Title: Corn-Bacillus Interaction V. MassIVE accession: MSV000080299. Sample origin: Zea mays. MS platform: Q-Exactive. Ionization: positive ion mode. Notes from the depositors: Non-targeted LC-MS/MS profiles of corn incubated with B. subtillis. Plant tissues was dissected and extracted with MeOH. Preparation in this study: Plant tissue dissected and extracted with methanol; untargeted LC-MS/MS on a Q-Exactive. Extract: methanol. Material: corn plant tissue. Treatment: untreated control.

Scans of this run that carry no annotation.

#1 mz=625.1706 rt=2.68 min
319.070 = 21, 318.068 = 194, 317.065 = 1000, 302.041 = 23, 205.047 = 68, 129.055 = 28, 85.028 = 109

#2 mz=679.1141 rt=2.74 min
651.125 = 89, 488.058 = 134, 487.055 = 580, 469.044 = 200, 432.031 = 116, 431.029 = 406, 421.043 = 122, 414.022 = 89, 413.018 = 370, 404.038 = 223, 403.033 = 1000, 395.008 = 149, 389.017 = 198, 387.042 = 80, 386.026 = 121, 385.023 = 550, 367.019 = 98, 207.065 = 100

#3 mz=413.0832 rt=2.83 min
413.087 = 93, 396.088 = 227, 395.084 = 866, 367.082 = 277, 353.072 = 155, 349.074 = 87, 340.060 = 81, 339.093 = 304, 339.054 = 203, 329.065 = 305, 327.054 = 100, 325.077 = 229, 323.061 = 197, 313.076 = 153, 300.064 = 207, 299.054 = 1000, 287.055 = 203, 273.083 = 102

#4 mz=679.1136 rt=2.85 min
487.055 = 316, 469.044 = 181, 431.026 = 197, 421.052 = 117, 413.018 = 232, 404.038 = 215, 403.033 = 1000, 401.018 = 253, 389.018 = 161, 386.032 = 137, 385.023 = 559, 367.019 = 115, 313.074 = 113, 299.060 = 131, 207.065 = 266, 177.055 = 315, 175.041 = 120, 85.029 = 126

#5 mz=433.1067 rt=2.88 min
415.093 = 215, 414.090 = 402, 397.085 = 421, 396.079 = 555, 379.080 = 188, 368.085 = 366, 354.068 = 203, 353.065 = 256, 340.096 = 221, 330.068 = 264, 329.064 = 233, 326.073 = 282, 325.068 = 175, 324.058 = 170, 312.058 = 159, 301.060 = 378, 300.058 = 1000, 299.054 = 464

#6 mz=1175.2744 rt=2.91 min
601.154 = 56, 600.140 = 375, 599.137 = 1000, 497.113 = 45, 454.083 = 69, 453.078 = 328, 435.070 = 125, 351.046 = 106, 350.045 = 36, 349.038 = 81, 334.047 = 45, 333.036 = 221, 322.050 = 41, 321.044 = 47, 207.065 = 134, 204.103 = 66, 147.044 = 240, 119.051 = 35

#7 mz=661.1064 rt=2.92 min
488.059 = 192, 487.054 = 667, 480.137 = 145, 469.046 = 182, 432.032 = 173, 431.029 = 691, 413.018 = 600, 404.036 = 297, 403.033 = 1000, 395.007 = 266, 389.017 = 358, 387.038 = 186, 386.034 = 168, 385.022 = 533, 311.060 = 134, 283.060 = 178, 177.055 = 172, 166.051 = 135

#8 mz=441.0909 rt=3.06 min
441.091 = 141, 425.380 = 51, 423.243 = 25, 354.306 = 82, 276.048 = 178, 216.123 = 214, 216.030 = 59, 188.033 = 26, 184.076 = 76, 177.056 = 37, 162.024 = 111, 161.021 = 1000, 160.038 = 43, 123.118 = 51, 102.092 = 33, 95.086 = 25, 85.029 = 32, 81.071 = 33

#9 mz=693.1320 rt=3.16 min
487.053 = 102, 469.044 = 169, 459.067 = 61, 441.056 = 75, 421.042 = 134, 419.031 = 143, 405.045 = 29, 404.037 = 228, 403.034 = 1000, 402.029 = 76, 401.018 = 340, 389.026 = 60, 386.035 = 80, 385.023 = 537, 383.015 = 67, 367.021 = 86, 313.076 = 48, 191.072 = 63

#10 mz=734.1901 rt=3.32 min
703.179 = 28, 509.137 = 91, 493.137 = 44, 485.896 = 24, 365.091 = 111, 289.065 = 40, 288.058 = 334, 287.055 = 1000, 261.078 = 103, 188.117 = 22, 162.002 = 22, 138.030 = 41

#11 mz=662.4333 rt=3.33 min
483.361 = 122, 447.356 = 93, 437.259 = 33, 309.231 = 36, 291.219 = 32, 251.188 = 39, 233.175 = 172, 184.075 = 30, 177.056 = 29, 177.035 = 30, 176.138 = 35, 175.133 = 510, 140.070 = 37, 118.096 = 77, 117.091 = 1000, 115.077 = 80, 99.081 = 31, 85.029 = 32

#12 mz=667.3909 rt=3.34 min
667.389 = 1000, 505.346 = 40, 489.874 = 37, 342.843 = 33, 331.081 = 261, 266.995 = 33, 209.056 = 35, 177.057 = 194, 137.030 = 30

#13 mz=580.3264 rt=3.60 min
580.324 = 667, 487.357 = 154, 486.344 = 312, 469.336 = 380, 468.332 = 1000, 422.200 = 67, 394.301 = 67, 371.117 = 128, 328.217 = 123, 311.206 = 64, 310.201 = 479, 254.178 = 168, 236.167 = 104, 184.073 = 627, 181.051 = 112, 147.044 = 601, 113.001 = 111, 86.097 = 63

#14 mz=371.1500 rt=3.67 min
340.126 = 293, 339.123 = 1000, 325.180 = 168, 293.153 = 151, 217.089 = 66, 192.080 = 170, 191.073 = 146, 187.078 = 111, 167.072 = 100, 161.061 = 64, 151.075 = 371, 147.044 = 428, 137.061 = 65, 132.058 = 130, 124.088 = 268, 119.049 = 599, 105.034 = 110, 91.055 = 182

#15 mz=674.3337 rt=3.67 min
638.323 = 46, 581.300 = 88, 528.281 = 335, 527.278 = 1000, 509.275 = 49, 459.223 = 119, 458.207 = 204, 424.256 = 55, 415.272 = 72, 356.189 = 292, 275.204 = 103, 270.107 = 160, 264.146 = 128, 231.046 = 87, 168.087 = 158, 121.102 = 48, 95.086 = 50, 93.071 = 98

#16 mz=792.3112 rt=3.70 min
792.311 = 408, 774.310 = 48, 682.338 = 106, 681.322 = 461, 680.319 = 1000, 663.287 = 81, 662.324 = 99, 646.267 = 87, 645.272 = 107, 552.281 = 188, 551.275 = 573, 519.219 = 56, 495.258 = 49, 407.222 = 214, 351.200 = 47, 278.074 = 214, 251.069 = 41, 203.044 = 50

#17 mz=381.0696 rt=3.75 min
381.069 = 327, 363.221 = 126, 346.218 = 35, 292.878 = 32, 233.802 = 29, 223.097 = 36, 217.033 = 54, 216.027 = 1000, 213.229 = 27, 188.034 = 44, 160.038 = 61, 121.102 = 32, 109.102 = 32, 97.065 = 28, 83.086 = 28, 81.071 = 64, 80.949 = 36, 75.066 = 26

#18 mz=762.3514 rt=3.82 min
678.317 = 109, 454.245 = 287, 453.242 = 1000, 293.216 = 99, 282.157 = 148, 275.200 = 239, 274.097 = 246, 256.081 = 271, 238.071 = 718, 226.075 = 132, 209.067 = 104, 208.061 = 851, 184.076 = 106, 164.071 = 144, 130.050 = 313, 97.030 = 209, 84.045 = 103, 81.071 = 112

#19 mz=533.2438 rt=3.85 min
533.247 = 174, 439.271 = 22, 423.270 = 21, 422.260 = 206, 421.256 = 704, 365.239 = 22, 287.055 = 553, 185.077 = 81, 184.073 = 1000, 147.044 = 96, 134.983 = 66, 131.050 = 21, 125.001 = 24, 97.102 = 24, 86.097 = 101

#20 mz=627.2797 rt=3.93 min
482.248 = 74, 481.236 = 430, 378.209 = 120, 368.253 = 174, 367.248 = 721, 335.173 = 78, 294.213 = 231, 293.210 = 1000, 275.204 = 127, 231.047 = 106, 179.051 = 72, 151.114 = 72, 133.103 = 79, 125.098 = 84, 109.102 = 79, 99.082 = 147, 97.102 = 76, 81.070 = 113

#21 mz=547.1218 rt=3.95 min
384.158 = 46, 383.150 = 202, 353.066 = 117, 352.056 = 378, 351.126 = 73, 348.007 = 26, 247.204 = 26, 218.057 = 83, 201.056 = 111, 187.039 = 31, 184.073 = 752, 177.057 = 41, 148.048 = 84, 147.044 = 1000, 119.050 = 119, 104.108 = 29, 91.055 = 37, 86.097 = 40

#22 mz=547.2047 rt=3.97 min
384.153 = 29, 383.149 = 102, 352.127 = 30, 351.123 = 76, 337.106 = 20, 336.100 = 20, 323.127 = 26, 291.101 = 28, 263.106 = 21, 148.047 = 108, 147.044 = 1000, 119.049 = 120, 91.054 = 36

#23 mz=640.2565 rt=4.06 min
640.257 = 1000, 511.226 = 124, 385.172 = 260, 369.202 = 169, 352.193 = 95, 351.184 = 520, 346.046 = 140, 333.180 = 159, 330.067 = 130, 312.049 = 604, 294.043 = 123, 268.065 = 130, 255.032 = 123, 222.059 = 106, 219.033 = 121, 211.042 = 103, 201.021 = 115, 147.046 = 108

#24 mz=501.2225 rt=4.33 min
501.222 = 463, 407.240 = 48, 391.236 = 43, 390.233 = 285, 389.230 = 1000, 389.160 = 29, 333.203 = 47, 293.216 = 39, 209.022 = 26, 147.045 = 23, 134.982 = 191

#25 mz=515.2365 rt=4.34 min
485.164 = 27, 421.263 = 52, 405.259 = 56, 404.250 = 309, 403.245 = 1000, 367.186 = 82, 349.175 = 57, 348.228 = 20, 347.226 = 88, 147.118 = 23, 147.044 = 136, 134.983 = 67, 95.086 = 20, 81.071 = 55

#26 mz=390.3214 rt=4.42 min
360.199 = 97, 349.169 = 25, 268.191 = 196, 167.034 = 100, 150.027 = 65, 149.023 = 1000, 140.107 = 280, 105.070 = 22, 90.977 = 20

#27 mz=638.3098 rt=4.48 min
638.308 = 1000, 620.312 = 113, 593.289 = 61, 547.181 = 32, 545.270 = 32, 511.275 = 41, 510.267 = 310, 509.265 = 931, 509.195 = 35, 491.265 = 118, 390.249 = 37, 366.220 = 39, 365.213 = 259, 363.202 = 90, 278.074 = 193, 221.056 = 43, 203.045 = 34, 147.046 = 93

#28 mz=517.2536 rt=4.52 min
517.253 = 309, 423.269 = 35, 407.266 = 41, 406.264 = 270, 405.261 = 1000, 349.234 = 49, 277.215 = 26, 209.017 = 25, 165.127 = 34, 147.044 = 125, 134.982 = 143, 113.095 = 31, 85.101 = 21

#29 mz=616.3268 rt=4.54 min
541.292 = 74, 471.274 = 69, 470.277 = 297, 469.273 = 1000, 384.257 = 40, 366.246 = 115, 358.155 = 76, 340.237 = 40, 309.193 = 36, 308.208 = 37, 277.216 = 65, 272.119 = 37, 256.136 = 135, 231.044 = 80, 170.100 = 54, 116.016 = 73, 95.086 = 36, 81.070 = 40

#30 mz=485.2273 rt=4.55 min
485.227 = 234, 469.230 = 57, 391.245 = 43, 375.244 = 28, 374.238 = 276, 373.235 = 1000, 317.209 = 47, 209.018 = 26, 179.143 = 47, 147.044 = 87, 134.982 = 194, 95.085 = 22, 93.070 = 29, 81.070 = 23
